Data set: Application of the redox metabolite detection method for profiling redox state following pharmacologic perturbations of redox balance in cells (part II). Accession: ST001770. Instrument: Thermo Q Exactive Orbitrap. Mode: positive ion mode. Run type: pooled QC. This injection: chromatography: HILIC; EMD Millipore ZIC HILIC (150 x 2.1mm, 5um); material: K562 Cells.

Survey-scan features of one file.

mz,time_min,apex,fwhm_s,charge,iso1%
767.576,2.13,2.7e5,24,-,-
769.555,2.13,2.6e5,28,-,-
801.619,2.13,2.6e5,22,-,-
676.546,2.13,2.6e5,13,-,-
392.287,2.13,2.5e5,15,-,-
228.232,2.13,2.4e5,43,-,-
730.572,2.13,2.2e5,30,-,-
786.675,2.13,2.0e5,22,-,-
183.149,2.13,1.5e5,9,-,-
190.145,2.13,1.4e5,24,-,-
315.263,2.16,7.0e5,9,-,-
138.103,2.16,4.3e5,28,-,-
702.538,2.16,4.1e5,39,-,-
749.617,2.16,2.8e5,24,-,-
143.154,2.16,2.0e5,37,-,-
219.113,2.20,4.6e5,11,-,-
516.008,2.20,4.0e5,9,-,-
396.158,2.20,2.8e5,11,-,-
862.628,2.20,2.3e5,13,-,-
142.123,2.20,1.9e5,19,-,-
123.092,2.20,1.8e5,9,-,-
222.031,2.24,7.2e5,6,-,-
601.268,2.24,5.7e5,9,-,-
237.196,2.24,5.1e5,65,-,-
619.163,2.24,4.9e5,32,1,34
374.062,2.24,4.0e5,41,-,-
125.090,2.24,3.6e5,52,-,-
202.086,2.24,3.4e5,13,-,-
374.171,2.24,3.2e5,11,-,-
419.228,2.24,2.4e5,13,-,-
815.691,2.24,2.2e5,35,-,-
320.242,2.24,2.0e5,9,-,-
125.000,2.24,1.5e5,15,-,-
488.357,2.24,1.2e5,13,-,-
197.128,2.24,1.2e5,9,-,-
271.165,2.24,1.1e5,9,-,-
196.097,2.27,5.1e5,11,-,-
214.091,2.27,2.5e5,37,-,-
238.107,2.27,2.1e5,9,-,-
211.180,2.27,1.5e5,30,-,-
119.086,2.27,1.4e5,32,-,-
798.635,2.27,1.2e5,9,-,-
308.206,2.29,1.1e5,11,-,-
184.060,2.31,8.6e5,11,-,-
454.109,2.31,7.5e5,11,-,-
194.085,2.31,2.4e5,22,-,-
721.555,2.31,2.2e5,19,-,-
219.174,2.31,1.4e5,30,-,-
369.351,2.31,1.2e5,15,-,-
120.056,2.31,1.2e5,24,-,-
186.112,2.31,8.9e4,9,-,-
863.634,2.31,7.9e4,11,-,-
177.112,2.34,2.6e5,15,-,-
532.439,2.34,1.5e5,11,-,-
194.118,2.34,1.2e5,28,-,-
158.137,2.34,1.2e5,26,-,-
462.146,2.34,1.1e5,13,-,-
332.331,2.38,6.8e5,71,-,-
212.149,2.38,5.3e5,13,-,-
152.047,2.38,5.1e5,124,-,-
296.135,2.38,2.4e5,15,-,-
158.118,2.38,2.3e5,37,-,-
105.037,2.38,1.8e5,9,-,-
227.175,2.38,1.8e5,32,-,-
133.086,2.38,1.7e5,11,-,-
274.201,2.38,1.7e5,15,-,-
131.162,2.38,1.7e5,41,-,-
755.537,2.38,1.5e5,24,-,-
737.580,2.38,1.1e5,9,-,-
100.076,2.38,1.1e5,9,-,-
758.220,2.38,9.7e4,13,-,-
798.538,2.38,9.5e4,13,-,-
760.695,2.38,7.6e4,9,-,-
267.145,2.42,2.5e5,19,-,-
190.107,2.42,2.1e5,35,-,-
204.123,2.42,2.0e5,19,-,-
308.069,2.42,1.8e5,19,-,-
513.356,2.42,1.6e5,24,-,-
725.557,2.42,1.4e5,28,-,-
576.409,2.42,1.3e5,13,-,-
432.107,2.42,1.2e5,13,-,-
796.580,2.42,1.1e5,11,-,-
538.164,2.42,1.0e5,11,-,-
112.095,2.42,1.0e5,24,-,-
664.461,2.42,9.8e4,22,-,-
167.081,2.45,1.5e5,9,-,-
145.170,2.45,1.4e5,19,-,-
325.143,2.45,1.4e5,28,-,-
251.185,2.45,1.4e5,17,-,-
159.117,2.45,1.2e5,19,-,-
708.511,2.45,9.2e4,11,-,-
193.002,2.45,9.0e4,22,-,-
749.528,2.45,8.4e4,9,-,-
149.060,2.45,7.5e4,9,-,-
127.039,2.49,6.5e5,13,-,-
428.275,2.49,2.9e5,41,-,-
169.133,2.49,1.5e5,17,-,-
214.107,2.49,1.4e5,13,-,-
191.164,2.49,1.4e5,26,-,-
383.399,2.49,1.3e5,13,-,-
313.175,2.49,1.1e5,22,-,-
432.388,2.49,1.1e5,13,-,-
358.200,2.49,1.1e5,13,-,-
261.242,2.49,6.9e4,11,-,-
125.107,2.52,4.8e5,43,-,-
181.026,2.52,4.5e5,11,-,-
448.363,2.52,3.5e5,45,-,-
197.081,2.52,3.5e5,13,-,-
277.199,2.52,3.2e5,45,-,-
226.084,2.52,2.6e5,9,-,-
83.060,2.52,1.3e5,30,-,-
117.139,2.52,1.2e5,22,-,-
620.435,2.52,1.1e5,19,-,-
235.169,2.52,1.0e5,17,-,-
172.097,2.52,1.0e5,15,-,-
822.634,2.52,9.5e4,13,-,-
173.128,2.52,9.1e4,11,-,-
219.195,2.52,8.4e4,15,-,-
312.326,2.52,8.2e4,13,-,-
272.295,2.52,8.1e4,9,-,-
793.557,2.52,7.7e4,13,-,-
431.384,2.56,3.2e5,43,-,-
123.092,2.56,2.1e5,32,-,-
339.345,2.56,1.7e5,32,-,-
172.152,2.56,1.3e5,22,-,-
208.097,2.56,1.0e5,11,-,-
444.332,2.56,9.4e4,11,-,-
138.091,2.56,8.0e4,9,-,-
339.264,2.60,9.3e5,39,1,23
372.065,2.60,3.8e5,43,-,-
125.071,2.60,2.1e5,13,-,-
516.173,2.60,1.6e5,26,-,-
161.096,2.60,1.4e5,35,-,-
376.059,2.60,1.3e5,26,-,-
188.128,2.60,1.1e5,15,-,-
449.366,2.60,1.1e5,17,-,-
692.522,2.60,1.0e5,9,-,-
488.358,2.60,1.0e5,15,-,-
184.097,2.60,1.0e5,13,-,-
288.155,2.60,8.6e4,9,-,-
229.154,2.63,2.9e5,28,-,-
280.175,2.63,1.4e5,15,-,-
532.384,2.63,1.4e5,24,-,-
98.984,2.63,1.2e5,15,-,-
183.078,2.63,1.1e5,19,-,-
455.113,2.63,9.9e4,9,-,-
350.326,2.63,8.8e4,9,-,-
203.183,2.63,7.4e4,13,-,-
89.060,2.67,5.2e5,11,-,-
93.037,2.67,4.9e5,11,-,-
431.036,2.67,4.2e5,26,-,-
104.071,2.67,2.4e5,39,-,-
133.086,2.67,1.6e5,9,-,-
76.039,2.67,1.5e5,13,-,-
91.054,2.67,1.4e5,13,-,-
568.992,2.67,1.4e5,15,-,-
199.169,2.67,1.2e5,17,-,-
208.169,2.67,1.1e5,26,-,-
421.335,2.67,1.1e5,32,-,-
244.263,2.67,1.1e5,9,-,-
437.047,2.67,7.9e4,11,-,-
196.154,2.70,1.0e6,11,-,-
515.169,2.70,6.2e5,32,-,-
260.185,2.70,5.0e5,24,-,-
251.123,2.70,2.5e5,9,-,-
560.470,2.70,1.9e5,37,-,-
171.138,2.70,1.8e5,39,-,-
72.081,2.70,1.7e5,37,-,-
684.202,2.70,1.5e5,24,-,-
342.212,2.70,1.1e5,9,-,-
136.022,2.70,1.1e5,32,-,-
249.185,2.74,3.0e5,152,-,-
211.108,2.74,1.8e5,9,-,-
509.185,2.74,1.6e5,9,-,-
175.056,2.78,1.0e6,6,-,-
86.071,2.78,3.4e5,13,-,-
304.299,2.78,3.0e5,24,-,-
314.180,2.78,2.3e5,15,-,-
304.270,2.78,2.3e5,17,-,-
73.048,2.81,4.7e5,13,-,-
174.804,2.81,4.0e5,11,-,-
103.074,2.81,3.9e5,6,-,-
175.436,2.81,3.7e5,11,-,-
330.008,2.81,3.1e5,56,-,-
296.098,2.81,2.6e5,13,-,-
333.334,2.81,2.1e5,45,-,-
175.131,2.85,8.3e5,13,-,-
279.101,2.85,3.1e5,154,-,-
72.043,2.85,2.2e5,9,-,-
100.076,2.85,1.2e5,9,-,-
175.180,2.88,8.5e5,15,-,-
130.100,2.88,2.1e5,13,-,-
773.587,2.88,1.4e5,9,-,-
79.039,2.92,8.6e5,6,-,-
83.060,2.95,6.1e5,9,-,-
174.055,2.95,4.9e5,13,-,-
448.363,2.95,4.1e5,68,-,-
402.357,2.95,3.2e5,13,-,-
402.177,2.95,2.6e5,13,-,-
100.112,2.95,2.4e5,32,-,-
768.587,2.95,2.4e5,32,-,-
176.070,2.95,2.2e5,9,-,-
360.362,2.95,2.0e5,54,-,-
98.984,2.95,1.9e5,51,-,-
425.137,2.99,9.8e5,11,-,-
120.048,2.99,7.9e5,11,-,-
217.014,2.99,7.3e5,11,-,-
372.066,2.99,6.4e5,32,-,-
268.960,2.99,5.7e5,19,-,-
836.583,2.99,5.0e5,15,-,-
180.065,2.99,4.8e5,13,-,-
212.993,2.99,4.1e5,11,-,-
158.035,2.99,4.1e5,9,-,-
433.331,2.99,4.1e5,92,-,-
313.143,2.99,3.9e5,145,-,-
105.034,2.99,3.0e5,13,-,-
244.263,2.99,2.0e5,24,-,-
79.025,3.03,1.0e6,11,-,-
420.332,3.03,7.1e5,398,-,-
190.050,3.03,6.0e5,11,-,-
234.077,3.03,5.8e5,52,-,-
374.063,3.03,4.8e5,56,-,-
155.081,3.03,4.1e5,17,-,-
428.275,3.03,3.4e5,62,-,-
197.015,3.03,3.3e5,11,-,-
340.267,3.03,3.2e5,30,-,-
391.284,3.03,3.0e5,32,-,-
536.166,3.03,2.9e5,79,-,-
124.052,3.03,2.8e5,9,-,-
773.623,3.03,2.5e5,26,-,-
704.523,3.03,2.2e5,28,-,-
285.200,3.03,2.2e5,58,-,-
850.565,3.03,1.8e5,22,-,-
219.010,3.03,1.7e5,9,-,-
482.405,3.03,1.5e5,13,-,-
263.096,3.06,8.2e5,15,1,10
129.075,3.06,4.9e5,11,-,-
381.167,3.06,4.8e5,34,-,-
436.342,3.06,4.1e5,37,-,-
178.123,3.06,3.5e5,88,-,-
420.318,3.06,3.2e5,156,-,-
409.183,3.06,2.9e5,105,-,-
330.166,3.06,2.3e5,15,-,-
275.106,3.06,2.2e5,11,-,-
678.505,3.06,2.1e5,32,-,-
736.575,3.06,1.9e5,26,-,-
383.399,3.06,1.6e5,32,-,-
745.556,3.06,1.5e5,26,-,-
104.071,3.10,3.1e5,92,-,-
268.175,3.10,3.0e5,13,-,-
464.373,3.10,2.5e5,49,-,-
619.163,3.10,2.0e5,36,-,-
215.139,3.10,1.7e5,11,-,-
119.086,3.10,1.6e5,75,-,-
576.410,3.10,1.4e5,51,-,-
252.109,3.13,4.2e5,13,-,-
170.092,3.13,3.3e5,13,-,-
228.232,3.13,3.1e5,100,-,-
418.024,3.13,3.0e5,17,-,-
177.127,3.13,2.8e5,41,-,-
816.643,3.13,2.6e5,24,-,-
179.104,3.13,2.5e5,17,-,-
811.667,3.13,2.4e5,26,-,-
774.634,3.13,2.3e5,30,-,-
84.620,3.13,2.3e5,28,-,-
253.128,3.13,2.0e5,11,-,-
720.552,3.13,1.7e5,17,-,-
247.107,3.13,1.6e5,9,-,-
813.619,3.13,1.5e5,19,-,-
87.400,3.13,1.5e5,39,-,-
358.201,3.13,1.3e5,45,-,-
402.357,3.13,1.3e5,19,-,-
199.169,3.13,1.3e5,39,-,-
758.220,3.13,1.3e5,11,-,-
125.071,3.13,1.2e5,22,-,-
183.149,3.13,1.2e5,15,-,-
731.605,3.13,1.2e5,32,-,-
332.005,3.13,1.1e5,15,-,-
170.118,3.13,1.0e5,9,-,-
203.184,3.13,8.4e4,22,-,-
195.088,3.13,8.3e4,24,-,-
400.121,3.17,4.9e5,15,-,-
431.384,3.17,4.3e5,56,1,25
399.027,3.17,3.1e5,15,-,-
377.045,3.17,2.9e5,13,-,-
785.587,3.17,2.6e5,32,-,-
705.583,3.17,2.3e5,28,-,-
692.557,3.17,2.3e5,26,1,46
358.233,3.17,2.2e5,41,-,-
814.686,3.17,2.1e5,34,-,-
158.096,3.17,2.0e5,39,-,-
219.174,3.17,1.8e5,45,-,-
701.558,3.17,1.7e5,36,-,-
184.073,3.17,1.7e5,30,-,-
785.652,3.17,1.6e5,30,-,-
161.096,3.17,1.6e5,68,-,-
250.093,3.17,1.4e5,13,-,-
321.057,3.17,1.4e5,11,-,-
702.539,3.17,1.4e5,28,-,-
159.117,3.17,1.3e5,32,-,-
120.056,3.17,1.3e5,41,-,-
775.602,3.17,1.3e5,28,-,-
705.525,3.17,1.2e5,11,-,-
252.123,3.17,8.9e4,26,-,-
149.013,3.17,8.6e4,11,-,-
253.180,3.17,8.6e4,13,-,-
112.095,3.17,7.8e4,13,-,-
724.526,3.17,7.6e4,24,-,-
149.060,3.17,7.4e4,13,-,-
769.590,3.17,7.4e4,11,-,-
87.511,3.17,6.6e4,11,-,-
144.982,3.21,7.6e5,54,-,-
202.180,3.21,6.2e5,120,-,-
194.085,3.21,2.6e5,32,-,-
290.123,3.21,2.3e5,17,-,-
131.162,3.21,1.8e5,60,-,-
239.175,3.21,1.5e5,19,-,-
235.169,3.21,1.4e5,70,-,-
836.615,3.21,1.3e5,9,-,-
141.066,3.21,1.2e5,17,-,-
163.075,3.21,1.2e5,34,-,-
193.002,3.21,1.0e5,34,-,-
620.165,3.21,1.0e5,11,-,-
142.123,3.21,9.8e4,9,-,-
209.154,3.21,7.0e4,11,-,-
146.980,3.24,3.4e5,47,-,-
113.071,3.24,3.2e5,11,-,-
244.154,3.24,2.5e5,15,-,-
183.078,3.24,1.5e5,28,-,-
171.186,3.24,1.4e5,24,-,-
126.066,3.24,1.3e5,11,-,-
474.379,3.24,1.1e5,32,-,-
532.440,3.24,9.3e4,22,-,-
304.248,3.24,8.8e4,28,-,-
100.076,3.24,7.8e4,22,-,-
128.107,3.24,6.6e4,9,-,-
139.112,3.24,5.7e4,9,-,-
479.945,3.28,8.1e5,32,1,18
482.906,3.28,5.3e5,22,1,23
226.180,3.28,2.5e5,79,-,-
244.190,3.28,1.6e5,60,-,-
376.060,3.28,1.3e5,34,-,-
708.543,3.28,1.2e5,26,-,-
720.551,3.28,1.1e5,17,-,-
154.086,3.28,1.0e5,17,-,-
684.202,3.28,9.8e4,28,-,-
123.040,3.28,9.7e4,28,-,-
172.170,3.28,9.6e4,22,-,-
195.102,3.28,9.3e4,9,-,-
410.182,3.28,8.5e4,9,-,-
719.540,3.28,7.4e4,9,-,-
693.991,3.28,7.4e4,9,-,-
286.212,3.28,7.1e4,15,-,-
465.376,3.28,5.5e4,9,-,-
308.206,3.28,5.4e4,6,-,-
269.138,3.31,4.4e5,30,-,-
172.116,3.31,3.6e5,141,-,-
172.153,3.31,1.5e5,64,-,-
504.887,3.31,1.4e5,17,-,-
198.128,3.31,1.3e5,36,-,-
197.104,3.31,1.2e5,11,-,-
261.242,3.31,9.6e4,17,-,-
808.554,3.31,9.2e4,15,-,-
364.136,3.31,9.1e4,17,-,-
358.295,3.31,8.3e4,24,-,-
399.347,3.31,6.5e4,9,-,-
174.128,3.31,6.4e4,9,-,-
478.953,3.35,8.2e5,39,-,-
234.133,3.35,3.9e5,19,-,-
277.199,3.35,3.1e5,79,-,-
314.196,3.35,2.1e5,28,-,-
204.123,3.35,1.9e5,21,-,-
144.138,3.35,1.1e5,26,-,-
173.103,3.35,1.0e5,9,-,-
804.991,3.35,9.6e4,11,-,-
152.128,3.35,9.3e4,15,-,-
89.060,3.35,7.0e4,9,-,-
155.107,3.35,5.8e4,9,-,-
252.053,3.39,2.9e5,11,-,-
472.915,3.39,2.6e5,17,-,-
147.076,3.39,1.9e5,19,-,-
172.097,3.39,1.6e5,15,-,-
414.169,3.39,1.6e5,19,-,-
440.267,3.39,1.6e5,26,-,-
194.118,3.39,1.4e5,62,-,-
211.180,3.39,8.2e4,11,-,-
843.663,3.39,7.2e4,9,-,-
391.072,3.39,7.2e4,9,-,-
151.112,3.39,6.9e4,17,-,-
361.365,3.39,6.4e4,9,-,-
228.196,3.42,2.8e5,83,-,-
127.039,3.42,1.4e5,13,-,-
356.115,3.42,1.3e5,13,-,-
449.366,3.42,8.8e4,19,-,-
91.054,3.42,8.2e4,9,-,-
143.040,3.42,7.7e4,19,-,-
709.196,3.46,3.6e5,32,1,33
217.122,3.46,2.8e5,9,-,-
154.061,3.46,2.0e5,17,-,-
645.065,3.46,2.0e5,9,-,-
